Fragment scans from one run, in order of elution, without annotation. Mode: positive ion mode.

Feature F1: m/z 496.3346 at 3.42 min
86.0507 -- 100
102.9971 -- 100
104.0666 -- 279
105.0300 -- 116
109.0613 -- 161
117.0320 -- 92
121.0641 -- 126
123.0423 -- 206
131.0508 -- 103
133.0650 -- 101
147.0475 -- 110
147.0816 -- 100
173.0419 -- 114
181.0932 -- 86
184.0455 -- 1000
193.0938 -- 84
236.1266 -- 908
480.3642 -- 91
493.2701 -- 105
493.3017 -- 147
494.2733 -- 189
494.3240 -- 87

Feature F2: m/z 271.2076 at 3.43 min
81.0247 -- 319
91.0103 -- 104
93.0271 -- 278
95.0431 -- 629
104.9943 -- 107
105.0294 -- 205
107.0441 -- 191
109.0610 -- 232
119.0472 -- 187
121.0635 -- 182
122.0213 -- 220
123.0799 -- 218
131.0494 -- 124
135.0812 -- 233
136.0416 -- 200
137.0606 -- 145
147.0840 -- 179
149.0994 -- 281
161.1013 -- 120
269.0013 -- 1000
269.1176 -- 145
269.1769 -- 105

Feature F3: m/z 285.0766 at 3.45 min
91.0090 -- 104
105.0300 -- 63
109.0612 -- 57
121.0631 -- 93
129.0342 -- 128
136.0402 -- 150
144.0472 -- 115
147.0471 -- 1000
149.1000 -- 80
189.1005 -- 140
213.0113 -- 361
214.0177 -- 65
228.1175 -- 97
241.0097 -- 63
241.0466 -- 674
242.0479 -- 106
243.0431 -- 105
256.1489 -- 205
257.0432 -- 136
271.1739 -- 184
283.0627 -- 156
285.0751 -- 119

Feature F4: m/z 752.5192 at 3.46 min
86.9997 -- 117
89.0158 -- 380
102.9975 -- 69
121.0278 -- 152
131.0345 -- 90
133.0502 -- 964
147.0470 -- 172
165.0603 -- 219
175.0671 -- 95
177.0835 -- 364
191.0790 -- 66
209.0926 -- 90
221.1140 -- 101
233.1676 -- 734
234.1711 -- 108
259.1861 -- 107
277.1986 -- 1000
278.2009 -- 183
321.2263 -- 133
735.4933 -- 209
736.4926 -- 86
752.5201 -- 413

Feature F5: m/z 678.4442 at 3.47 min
86.9994 -- 190
89.0152 -- 114
102.9978 -- 1000
121.0269 -- 196
131.0340 -- 185
133.0503 -- 237
147.0333 -- 238
165.0604 -- 262
175.0677 -- 184
177.0833 -- 102
191.0654 -- 145
209.0920 -- 109
233.1676 -- 624
234.1710 -- 107
235.0966 -- 165
259.1862 -- 78
277.1982 -- 883
278.2019 -- 175
319.2115 -- 93
321.2279 -- 109
661.4172 -- 87
678.4446 -- 400

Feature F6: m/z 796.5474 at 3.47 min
87.0004 -- 66
89.0158 -- 168
133.0503 -- 484
147.0445 -- 122
149.0645 -- 70
165.0606 -- 86
177.0838 -- 262
233.1676 -- 338
234.1712 -- 60
259.1830 -- 98
277.1988 -- 393
278.2006 -- 92
319.2119 -- 102
321.2319 -- 70
375.2056 -- 351
376.2021 -- 73
419.2329 -- 296
793.3306 -- 185
793.5334 -- 1000
794.3276 -- 111
794.5358 -- 772
796.5527 -- 894

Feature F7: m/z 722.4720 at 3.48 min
86.9994 -- 190
102.9977 -- 843
121.0277 -- 151
133.0504 -- 328
147.0448 -- 271
163.0652 -- 124
165.0590 -- 159
175.0671 -- 108
177.0621 -- 230
177.0838 -- 118
209.0935 -- 131
233.1686 -- 566
234.1731 -- 115
241.0857 -- 717
277.1981 -- 842
278.2014 -- 145
285.0817 -- 107
321.2276 -- 117
370.2478 -- 235
375.2025 -- 1000
419.2348 -- 143
722.4726 -- 530

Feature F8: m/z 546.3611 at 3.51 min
86.9993 -- 260
89.0160 -- 206
102.9983 -- 1000
121.0271 -- 250
131.0345 -- 247
133.0508 -- 303
135.0448 -- 177
147.0458 -- 322
149.0644 -- 188
149.1041 -- 171
165.0606 -- 224
175.0677 -- 288
179.0779 -- 243
209.0919 -- 194
221.0942 -- 177
233.1679 -- 754
234.1723 -- 190
277.1972 -- 936
285.1513 -- 234
417.2112 -- 170
493.3134 -- 177
544.3273 -- 180

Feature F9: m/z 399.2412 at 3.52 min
83.0405 -- 122
98.9422 -- 686
101.0543 -- 227
105.0292 -- 42
109.0616 -- 88
116.9567 -- 69
119.0471 -- 79
121.0280 -- 70
123.0428 -- 44
124.9631 -- 273
133.0626 -- 38
135.0450 -- 37
135.0809 -- 38
142.9766 -- 516
145.0677 -- 136
147.0839 -- 52
199.0473 -- 1000
200.0490 -- 77
299.1458 -- 199
300.1617 -- 35
396.3599 -- 35
397.2432 -- 80

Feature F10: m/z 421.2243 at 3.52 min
95.0449 -- 23
123.0789 -- 22
133.0665 -- 23
135.0815 -- 22
141.0548 -- 61
146.9488 -- 769
148.9909 -- 126
156.0080 -- 23
164.9616 -- 53
187.0826 -- 86
188.0877 -- 22
203.0189 -- 155
221.0317 -- 391
245.1378 -- 25
321.1290 -- 868
322.1323 -- 136
323.1337 -- 25
418.3366 -- 23
419.2321 -- 470
419.3021 -- 22
419.3466 -- 20
421.2250 -- 1000

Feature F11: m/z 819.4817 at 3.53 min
89.0155 -- 103
133.0505 -- 267
134.0550 -- 23
146.9475 -- 43
177.0832 -- 162
221.1122 -- 30
309.1769 -- 25
321.1302 -- 119
322.1319 -- 22
399.2480 -- 30
419.2340 -- 298
420.2355 -- 81
421.2246 -- 1000
422.2275 -- 225
423.2321 -- 43
481.2798 -- 23
635.3880 -- 83
636.3912 -- 20
817.4806 -- 26

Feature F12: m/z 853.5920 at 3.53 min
133.0503 -- 9
177.0818 -- 13
184.0449 -- 13
279.2147 -- 7
319.2112 -- 8
421.2243 -- 17
453.3069 -- 13
454.3176 -- 8
481.2781 -- 7
489.2080 -- 7
495.2993 -- 5
851.4540 -- 6
851.5813 -- 20
853.5914 -- 1000

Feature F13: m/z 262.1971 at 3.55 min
76.9908 -- 50
79.0079 -- 450
80.0111 -- 28
91.0099 -- 35
93.0270 -- 49
95.0059 -- 57
104.9934 -- 1000
105.0274 -- 36
105.9982 -- 41
107.0444 -- 28
109.0593 -- 49
117.0303 -- 26
119.0140 -- 27
122.0225 -- 938
123.0260 -- 72
131.0517 -- 42
136.0410 -- 33
147.0828 -- 29
217.0708 -- 46
231.0934 -- 47
260.0895 -- 30
262.2003 -- 60

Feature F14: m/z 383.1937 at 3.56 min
81.0255 -- 12
95.0414 -- 11
109.0609 -- 14
117.0343 -- 9
121.0658 -- 11
123.0432 -- 13
123.0797 -- 19
135.0813 -- 13
139.0399 -- 9
149.0985 -- 9
177.0991 -- 9
181.0554 -- 14
207.0358 -- 43
253.0495 -- 12
267.1009 -- 96
268.1093 -- 8
281.1186 -- 87
282.1216 -- 20
319.2094 -- 10
327.1281 -- 237
328.1313 -- 38
383.1940 -- 1000

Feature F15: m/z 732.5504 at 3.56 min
86.9997 -- 68
89.0155 -- 479
115.0364 -- 49
131.0365 -- 42
133.0504 -- 1000
134.0537 -- 84
175.0662 -- 61
177.0830 -- 551
178.0859 -- 44
184.0452 -- 62
221.1143 -- 122
265.1429 -- 55
283.1583 -- 44
319.2076 -- 48
341.2180 -- 54
353.2078 -- 39
375.2043 -- 92
383.1938 -- 174
439.2576 -- 46
547.3299 -- 374
548.3351 -- 81
732.5490 -- 182

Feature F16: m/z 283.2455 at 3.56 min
69.0219 -- 324
79.0078 -- 356
81.0241 -- 682
83.0397 -- 601
93.0268 -- 526
95.0424 -- 833
97.0225 -- 448
97.0591 -- 648
107.0455 -- 770
109.0617 -- 498
111.0418 -- 318
111.0766 -- 176
121.0639 -- 841
123.0416 -- 182
123.0806 -- 226
125.0585 -- 297
135.0812 -- 1000
136.0851 -- 178
139.0763 -- 349
149.0986 -- 958
163.1158 -- 531
201.0228 -- 303

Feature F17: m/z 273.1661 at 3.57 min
122.0227 -- 20
129.0336 -- 48
142.0434 -- 20
157.0319 -- 20
157.0693 -- 203
158.0726 -- 27
175.0830 -- 33
185.0685 -- 106
197.1059 -- 96
198.1109 -- 28
203.0818 -- 24
211.0865 -- 26
212.1320 -- 214
213.1366 -- 36
225.1046 -- 368
226.1094 -- 87
227.1561 -- 95
240.1294 -- 391
241.1332 -- 77
255.1543 -- 1000
256.1583 -- 201
273.1667 -- 170

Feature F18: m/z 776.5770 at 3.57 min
89.0158 -- 233
101.0183 -- 957
117.0525 -- 158
133.0497 -- 825
147.0481 -- 192
177.0823 -- 473
184.0439 -- 205
341.2130 -- 228
355.2316 -- 343
356.2332 -- 202
357.2357 -- 149
362.1798 -- 187
383.1938 -- 485
399.2589 -- 152
413.2924 -- 164
415.2017 -- 378
416.2116 -- 144
419.3080 -- 277
421.2254 -- 228
591.3580 -- 187
773.4990 -- 1000
774.4946 -- 377

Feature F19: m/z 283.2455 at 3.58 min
69.0206 -- 451
79.0082 -- 425
81.0229 -- 790
83.0403 -- 592
85.0569 -- 242
93.0265 -- 772
95.0432 -- 800
97.0226 -- 452
97.0581 -- 823
107.0460 -- 930
109.0625 -- 458
111.0398 -- 367
111.0767 -- 223
121.0632 -- 896
123.0783 -- 204
125.0592 -- 286
135.0823 -- 1000
139.0773 -- 236
149.0991 -- 613
153.0961 -- 250
163.1175 -- 344
177.1340 -- 189

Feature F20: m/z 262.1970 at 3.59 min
79.0083 -- 272
95.0417 -- 72
104.0104 -- 69
104.9929 -- 1000
107.0439 -- 69
109.0590 -- 83
115.0159 -- 58
121.0638 -- 84
122.0221 -- 989
123.0254 -- 73
128.0249 -- 58
129.0334 -- 118
131.0152 -- 126
155.0293 -- 106
165.9483 -- 343
179.0573 -- 69
182.1236 -- 108
193.0743 -- 59
206.0822 -- 72
219.0865 -- 64
231.0958 -- 84
233.1114 -- 53

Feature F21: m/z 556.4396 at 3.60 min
89.0155 -- 653
109.0619 -- 55
111.0779 -- 53
115.0717 -- 60
133.0501 -- 1000
173.1239 -- 105
177.0828 -- 410
178.0883 -- 68
221.1138 -- 78
247.1402 -- 62
283.1586 -- 56
283.2469 -- 81
327.1882 -- 61
340.3062 -- 337
341.3099 -- 98
366.3237 -- 56
371.2168 -- 382
372.2226 -- 61
553.3605 -- 425
554.3106 -- 73
554.3577 -- 152
554.4366 -- 74

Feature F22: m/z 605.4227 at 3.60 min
102.9977 -- 37
121.0267 -- 42
151.1185 -- 23
163.0442 -- 101
163.1179 -- 22
177.0979 -- 331
178.1013 -- 41
184.0448 -- 38
207.0762 -- 254
208.0827 -- 27
219.1146 -- 67
263.1444 -- 279
264.1473 -- 54
283.2455 -- 21
284.2515 -- 26
319.2133 -- 22
327.2375 -- 45
475.2214 -- 26
602.3073 -- 21
602.3607 -- 38
603.4061 -- 104
605.4243 -- 1000

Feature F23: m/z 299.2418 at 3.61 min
79.0079 -- 150
81.0238 -- 470
83.0401 -- 196
85.0200 -- 157
93.0261 -- 185
95.0429 -- 1000
97.0586 -- 237
99.0384 -- 136
107.0449 -- 233
109.0607 -- 815
119.0462 -- 152
121.0634 -- 172
123.0785 -- 275
131.0495 -- 182
133.0652 -- 608
137.0981 -- 193
147.0842 -- 199
149.0995 -- 199
159.0856 -- 135
165.9476 -- 223
235.2192 -- 146
297.2066 -- 138

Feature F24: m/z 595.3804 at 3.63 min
133.0498 -- 22
253.2332 -- 36
281.2262 -- 20
287.1900 -- 23
299.2419 -- 250
300.2470 -- 26
319.2118 -- 40
321.2239 -- 88
592.3704 -- 22
593.3278 -- 1000
595.3804 -- 903

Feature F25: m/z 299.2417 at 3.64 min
69.0222 -- 224
79.0072 -- 221
81.0240 -- 464
83.0408 -- 260
93.0259 -- 526
95.0426 -- 763
97.0593 -- 196
105.0290 -- 312
107.0435 -- 284
109.0612 -- 720
113.0583 -- 212
121.0629 -- 613
123.0799 -- 354
127.0768 -- 310
131.0497 -- 299
133.0655 -- 1000
137.0960 -- 205
147.0841 -- 258
159.0867 -- 229
161.1006 -- 196
165.9469 -- 197
297.2094 -- 327

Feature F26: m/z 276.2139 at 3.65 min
76.9918 -- 43
79.0079 -- 298
93.0252 -- 27
95.0064 -- 76
104.9926 -- 813
105.0292 -- 27
105.9980 -- 41
122.0222 -- 1000
123.0256 -- 78
136.0412 -- 33
148.9924 -- 35
191.0576 -- 31
204.0658 -- 22
218.0809 -- 24
233.1077 -- 32
274.1415 -- 29
276.2133 -- 140

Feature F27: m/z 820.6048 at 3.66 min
85.0546 -- 190
89.0161 -- 549
113.0925 -- 141
133.0503 -- 1000
161.0862 -- 151
169.1649 -- 207
177.0831 -- 654
184.0453 -- 126
213.1988 -- 113
221.1170 -- 190
257.2303 -- 143
321.2281 -- 157
362.1768 -- 172
369.2502 -- 485
413.2778 -- 145
419.2627 -- 146
443.2375 -- 208
521.2688 -- 120
737.5093 -- 307
738.5056 -- 170
818.3851 -- 113
820.6050 -- 350

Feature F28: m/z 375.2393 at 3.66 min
86.0159 -- 170
93.0257 -- 351
95.0424 -- 293
102.9974 -- 152
105.0292 -- 298
107.0438 -- 347
109.0626 -- 273
117.0303 -- 301
119.0461 -- 654
123.0425 -- 271
123.0818 -- 200
133.0653 -- 211
135.0822 -- 425
147.0860 -- 163
155.0543 -- 190
157.0682 -- 148
159.0859 -- 159
161.1003 -- 231
167.9606 -- 208
302.2291 -- 155
345.1151 -- 181
375.2398 -- 1000

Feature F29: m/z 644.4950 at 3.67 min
71.0369 -- 41
85.0558 -- 118
86.9998 -- 45
89.0157 -- 702
99.0742 -- 50
113.0934 -- 71
117.0529 -- 121
127.1115 -- 42
133.0503 -- 1000
134.0535 -- 98
169.1649 -- 157
177.0833 -- 579
178.0867 -- 57
213.1967 -- 117
221.1144 -- 108
257.2273 -- 149
301.2592 -- 81
321.2258 -- 43
459.2739 -- 70
627.4673 -- 253
628.4705 -- 72
644.4944 -- 159

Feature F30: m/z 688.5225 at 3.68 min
71.0369 -- 53
85.0563 -- 80
86.9988 -- 66
89.0154 -- 722
111.0759 -- 55
113.0950 -- 61
117.0532 -- 91
133.0502 -- 1000
134.0537 -- 54
169.1656 -- 167
175.0681 -- 54
177.0825 -- 562
184.0471 -- 54
213.1971 -- 114
221.1151 -- 131
257.2279 -- 153
301.2575 -- 82
341.2538 -- 345
342.2577 -- 64
369.2515 -- 66
671.4982 -- 79
688.5237 -- 183

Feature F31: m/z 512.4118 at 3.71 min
85.0565 -- 133
86.0515 -- 57
86.9991 -- 66
89.0158 -- 974
95.0421 -- 70
104.0650 -- 415
113.0930 -- 68
124.9628 -- 79
131.0343 -- 56
133.0503 -- 1000
169.1656 -- 120
177.0834 -- 420
184.0457 -- 392
213.1971 -- 59
221.1168 -- 76
239.1308 -- 58
253.1300 -- 62
283.1579 -- 67
327.1862 -- 135
451.3603 -- 69
495.3884 -- 114
510.3857 -- 212

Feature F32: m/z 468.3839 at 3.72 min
71.0371 -- 130
85.0571 -- 179
89.0157 -- 1000
95.0424 -- 116
107.0298 -- 94
109.0605 -- 145
117.0323 -- 99
123.0441 -- 78
133.0502 -- 834
135.0816 -- 90
137.0619 -- 78
165.1325 -- 81
169.1686 -- 89
173.0407 -- 298
177.0831 -- 311
239.1283 -- 128
257.2271 -- 118
283.1601 -- 289
297.1543 -- 156
307.1753 -- 121
325.1892 -- 133
451.3543 -- 93

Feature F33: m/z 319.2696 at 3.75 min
93.0272 -- 148
95.0434 -- 190
105.0304 -- 86
107.0446 -- 313
109.0609 -- 264
111.0378 -- 68
131.0504 -- 116
133.0628 -- 93
135.0815 -- 434
145.0679 -- 99
147.0856 -- 71
149.0633 -- 76
151.0774 -- 107
153.0947 -- 1000
154.0985 -- 94
167.9631 -- 610
177.0471 -- 66
177.1330 -- 74
201.1370 -- 70
257.2085 -- 79
271.2196 -- 85
317.1965 -- 69

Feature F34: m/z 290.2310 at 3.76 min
77.9969 -- 21
79.0072 -- 223
80.0124 -- 36
91.0093 -- 49
93.0274 -- 57
95.0070 -- 72
104.9937 -- 661
105.9971 -- 40
109.0626 -- 21
119.0446 -- 41
122.0230 -- 1000
123.0262 -- 58
125.0049 -- 46
136.0401 -- 104
161.0685 -- 23
288.2151 -- 21
290.2308 -- 108

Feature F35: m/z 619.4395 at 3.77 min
321.2256 -- 8
331.9396 -- 7
393.9604 -- 15
413.9686 -- 6
415.9645 -- 8
455.9803 -- 13
475.9884 -- 16
477.9832 -- 25
481.2000 -- 7
540.0028 -- 66
541.0035 -- 6
558.0135 -- 22
619.4388 -- 1000

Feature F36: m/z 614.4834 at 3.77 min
86.9998 -- 26
89.0157 -- 512
90.0188 -- 35
107.0285 -- 21
131.0341 -- 26
133.0503 -- 1000
134.0544 -- 56
177.0830 -- 397
178.0868 -- 46
221.1151 -- 77
239.1286 -- 27
283.1594 -- 31
327.1904 -- 49
371.2172 -- 60
415.2460 -- 375
416.2489 -- 89
481.1985 -- 27
611.3510 -- 33
614.4824 -- 52

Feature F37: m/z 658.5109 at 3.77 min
89.0157 -- 486
109.0617 -- 52
131.0339 -- 56
133.0501 -- 1000
134.0536 -- 79
173.1017 -- 40
177.0829 -- 426
221.1152 -- 108
236.1283 -- 46
237.1309 -- 42
283.1581 -- 44
355.2682 -- 75
415.2453 -- 53
418.2754 -- 48
419.2813 -- 81
459.2723 -- 242
460.2857 -- 53
641.4810 -- 45
655.3889 -- 66
655.5006 -- 258
656.5023 -- 98
658.5126 -- 67

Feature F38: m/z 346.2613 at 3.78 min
72.0323 -- 178
90.0460 -- 1000
91.0101 -- 380
93.0248 -- 167
95.0415 -- 368
103.0121 -- 167
105.0291 -- 289
117.0306 -- 884
119.0485 -- 338
121.0630 -- 198
123.0445 -- 249
123.0785 -- 207
131.0464 -- 173
133.0661 -- 385
145.0662 -- 161
147.0820 -- 233
179.9669 -- 317
231.1003 -- 195
233.1066 -- 232
243.1568 -- 161
245.0991 -- 162
297.2408 -- 267

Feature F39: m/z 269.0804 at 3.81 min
136.9705 -- 29
184.0045 -- 36
197.0155 -- 39
212.0038 -- 77
213.0119 -- 541
214.0166 -- 71
223.0350 -- 26
225.0142 -- 161
226.0206 -- 131
227.0245 -- 22
239.0320 -- 42
240.0393 -- 172
241.0468 -- 1000
242.0495 -- 167
243.0455 -- 33
253.0490 -- 70
254.0554 -- 74
255.0504 -- 21
269.0807 -- 667

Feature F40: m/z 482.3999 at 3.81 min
85.0557 -- 36
89.0157 -- 767
90.0180 -- 47
95.0453 -- 23
107.0300 -- 57
117.0315 -- 34
119.0478 -- 27
133.0502 -- 1000
134.0534 -- 79
151.0647 -- 56
177.0828 -- 328
195.0951 -- 98
239.1278 -- 164
283.1583 -- 434
284.1592 -- 82
399.3018 -- 28

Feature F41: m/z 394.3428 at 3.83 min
71.0371 -- 93
85.0560 -- 252
89.0157 -- 1000
97.0590 -- 44
107.0309 -- 130
109.0612 -- 65
119.0466 -- 62
121.0257 -- 53
121.0632 -- 39
123.0417 -- 43
133.0502 -- 706
151.0641 -- 619
159.0868 -- 37
167.9652 -- 40
177.0827 -- 140
179.0776 -- 46
195.0958 -- 608
196.1003 -- 49
248.0906 -- 43
335.1684 -- 39
378.1803 -- 48
392.3220 -- 60

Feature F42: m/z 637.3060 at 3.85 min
147.0835 -- 80
239.0248 -- 44
295.0924 -- 24
337.0104 -- 320
338.0134 -- 37
393.0770 -- 388
394.0807 -- 63
469.1120 -- 77
525.1769 -- 402
526.1808 -- 114
581.2416 -- 1000
582.2452 -- 321
583.2468 -- 58
637.3063 -- 265

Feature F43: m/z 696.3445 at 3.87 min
337.0110 -- 104
393.0771 -- 186
394.0790 -- 39
469.1096 -- 25
525.1774 -- 263
526.1785 -- 67
581.2413 -- 1000
582.2450 -- 319
583.2462 -- 63
637.3063 -- 619
638.3090 -- 250
639.3140 -- 48
659.2889 -- 983
660.2936 -- 136
677.2994 -- 32
693.3220 -- 37
693.4618 -- 54

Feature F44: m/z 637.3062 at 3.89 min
147.0837 -- 23
309.1152 -- 37
337.0114 -- 97
365.1833 -- 28
393.0765 -- 107
394.0823 -- 21
469.1124 -- 23
473.1747 -- 70
525.1766 -- 128
526.1802 -- 36
581.2407 -- 265
582.2440 -- 94
621.3088 -- 74
622.3090 -- 28
633.4562 -- 114
634.4592 -- 1000
635.4622 -- 287
637.3071 -- 70

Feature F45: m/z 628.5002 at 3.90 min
89.0154 -- 473
95.0440 -- 36
114.0511 -- 40
115.0455 -- 56
133.0501 -- 1000
134.0533 -- 94
177.0829 -- 392
178.0870 -- 65
221.1171 -- 75
285.2632 -- 58
327.1894 -- 53
341.1994 -- 35
371.2141 -- 93
411.1891 -- 51
415.2444 -- 341
416.2456 -- 64
495.2145 -- 65
497.2300 -- 113
545.4001 -- 50
611.4724 -- 36
625.3850 -- 35
628.4928 -- 44

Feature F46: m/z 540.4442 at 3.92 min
85.0562 -- 21
89.0157 -- 631
90.0192 -- 51
107.0293 -- 22
133.0504 -- 1000
134.0536 -- 108
177.0837 -- 366
178.0867 -- 47
195.0969 -- 36
221.1146 -- 30
239.1278 -- 65
283.1577 -- 100
327.1873 -- 357
328.1902 -- 65
457.3430 -- 28
523.4218 -- 24
537.2693 -- 95
538.2720 -- 56

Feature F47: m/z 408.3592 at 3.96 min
71.0370 -- 98
85.0560 -- 168
89.0156 -- 1000
90.0181 -- 34
105.0286 -- 46
107.0313 -- 91
109.0608 -- 37
119.0469 -- 66
123.0802 -- 41
133.0500 -- 859
149.1013 -- 37
151.0637 -- 481
152.0687 -- 54
177.0831 -- 133
179.0752 -- 39
195.0962 -- 788
196.0972 -- 73
203.1177 -- 41
281.1730 -- 410
282.1768 -- 131
391.3332 -- 79
408.3538 -- 54

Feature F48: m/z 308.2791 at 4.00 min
71.9967 -- 333
81.0251 -- 36
83.0412 -- 53
88.0306 -- 38
95.0437 -- 52
100.0342 -- 78
102.0501 -- 42
109.0599 -- 53
114.0527 -- 152
116.0687 -- 34
123.0791 -- 36
128.0709 -- 137
142.0891 -- 143
147.0221 -- 117
156.1060 -- 84
170.1237 -- 93
212.1758 -- 35
226.1927 -- 49
228.2097 -- 1000
229.1127 -- 48
229.2116 -- 81
308.2785 -- 228

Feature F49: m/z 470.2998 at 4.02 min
105.0296 -- 170
117.0315 -- 249
119.0464 -- 176
122.0582 -- 84
123.0045 -- 182
123.0427 -- 144
131.0498 -- 81
159.0875 -- 98
167.9624 -- 140
181.0544 -- 89
187.0845 -- 155
209.0528 -- 193
250.0430 -- 308
255.1835 -- 79
265.1397 -- 745
266.1447 -- 80
306.1088 -- 555
343.1960 -- 395
362.1769 -- 1000
418.2444 -- 142
468.2556 -- 89
468.3310 -- 120

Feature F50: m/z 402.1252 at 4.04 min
91.0113 -- 361
105.0295 -- 130
115.0162 -- 44
117.0311 -- 83
119.0474 -- 1000
120.0526 -- 55
121.0619 -- 36
131.0519 -- 51
157.0690 -- 118
167.9630 -- 305
193.0743 -- 61
218.0825 -- 36
233.1085 -- 30
255.0979 -- 38
283.2451 -- 179
284.0371 -- 123
285.0395 -- 37
342.2074 -- 53
390.2072 -- 41
399.2617 -- 52
399.2931 -- 87
400.2994 -- 59

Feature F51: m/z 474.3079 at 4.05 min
109.0629 -- 23
111.0396 -- 22
117.0316 -- 30
123.0028 -- 36
147.0830 -- 24
283.2430 -- 48
306.1067 -- 40
362.1778 -- 40
471.3604 -- 1000
472.3647 -- 520

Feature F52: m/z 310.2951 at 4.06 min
71.9963 -- 78
83.0406 -- 24
88.0313 -- 42
95.0422 -- 21
100.0330 -- 21
102.0493 -- 28
114.0526 -- 44
128.0698 -- 38
142.0894 -- 24
156.1063 -- 31
170.1235 -- 22
228.2099 -- 1000
229.2130 -- 136
308.2784 -- 78
310.2950 -- 121

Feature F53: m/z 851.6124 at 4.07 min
173.1241 -- 6
849.4987 -- 9
849.5969 -- 42
851.6123 -- 1000

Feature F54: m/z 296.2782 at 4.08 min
71.9963 -- 449
83.0405 -- 42
88.0317 -- 117
97.0597 -- 49
100.0345 -- 76
102.0509 -- 63
109.0599 -- 29
114.0522 -- 207
116.0682 -- 40
121.0609 -- 35
128.0706 -- 172
142.0883 -- 198
156.1068 -- 146
170.1232 -- 73
184.1395 -- 62
198.1590 -- 26
212.1765 -- 27
226.1930 -- 32
240.2104 -- 29
256.2435 -- 1000
257.2473 -- 95
296.2788 -- 953

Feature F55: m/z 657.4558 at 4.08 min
89.0157 -- 128
97.0213 -- 98
115.0373 -- 89
123.0031 -- 113
133.0508 -- 136
149.0276 -- 56
177.0823 -- 93
181.0560 -- 60
296.2809 -- 66
336.3167 -- 63
343.1172 -- 130
344.1234 -- 48
363.2603 -- 384
364.2633 -- 71
365.2766 -- 183
373.2469 -- 47
375.2656 -- 55
525.2622 -- 71
637.3066 -- 65
655.3796 -- 254
655.4318 -- 57
657.4543 -- 1000

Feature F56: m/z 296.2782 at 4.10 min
71.9959 -- 531
83.0398 -- 78
100.0333 -- 51
109.0603 -- 51
114.0528 -- 163
128.0718 -- 249
142.0884 -- 183
143.0497 -- 61
148.0789 -- 93
149.0990 -- 56
156.1051 -- 130
161.0670 -- 58
170.1253 -- 53
173.1036 -- 51
198.1586 -- 100
210.1021 -- 154
212.1747 -- 48
224.1177 -- 51
237.0874 -- 55
254.2645 -- 46
256.2429 -- 49
296.2786 -- 1000

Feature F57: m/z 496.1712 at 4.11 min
91.0103 -- 158
103.0122 -- 57
117.0309 -- 105
119.0476 -- 1000
120.0508 -- 164
121.0596 -- 44
123.0426 -- 38
131.0493 -- 34
133.0656 -- 51
165.0616 -- 37
221.0226 -- 53
248.0891 -- 57
262.1042 -- 38
300.0339 -- 65
315.1584 -- 62
378.0878 -- 253
379.0915 -- 69
418.1219 -- 83
494.2676 -- 45
494.3534 -- 55
494.5563 -- 50
496.1711 -- 361

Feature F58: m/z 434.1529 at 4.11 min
97.0224 -- 83
105.0281 -- 76
107.0475 -- 48
109.0253 -- 52
116.0319 -- 149
119.0465 -- 150
120.0504 -- 106
123.0795 -- 115
133.0660 -- 116
147.0816 -- 55
159.0878 -- 71
167.9635 -- 1000
185.1074 -- 139
268.1880 -- 70
309.2624 -- 336
310.2647 -- 133
336.3103 -- 127
418.1568 -- 221
431.2747 -- 63
431.3075 -- 51
432.2321 -- 63
432.3486 -- 114

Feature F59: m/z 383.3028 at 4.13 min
105.0282 -- 17
123.0432 -- 16
123.0795 -- 14
135.0803 -- 16
137.0258 -- 14
159.0856 -- 20
169.0715 -- 14
173.1033 -- 15
175.1194 -- 20
179.0824 -- 18
183.0793 -- 16
284.2777 -- 645
285.2818 -- 160
286.2848 -- 19
343.1182 -- 73
381.2878 -- 26
383.3039 -- 1000

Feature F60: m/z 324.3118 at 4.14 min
88.0312 -- 38
102.0501 -- 36
242.2264 -- 1000
243.2299 -- 163
284.2788 -- 31
324.3125 -- 162

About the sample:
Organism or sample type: Pseudo-nitzschia multistriata
MS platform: impact HD
Sample: extract: methanol; C18 solid phase extraction; material: culture supernatant (exometabolome)
Study: Pseudo-nitzschia multistriata
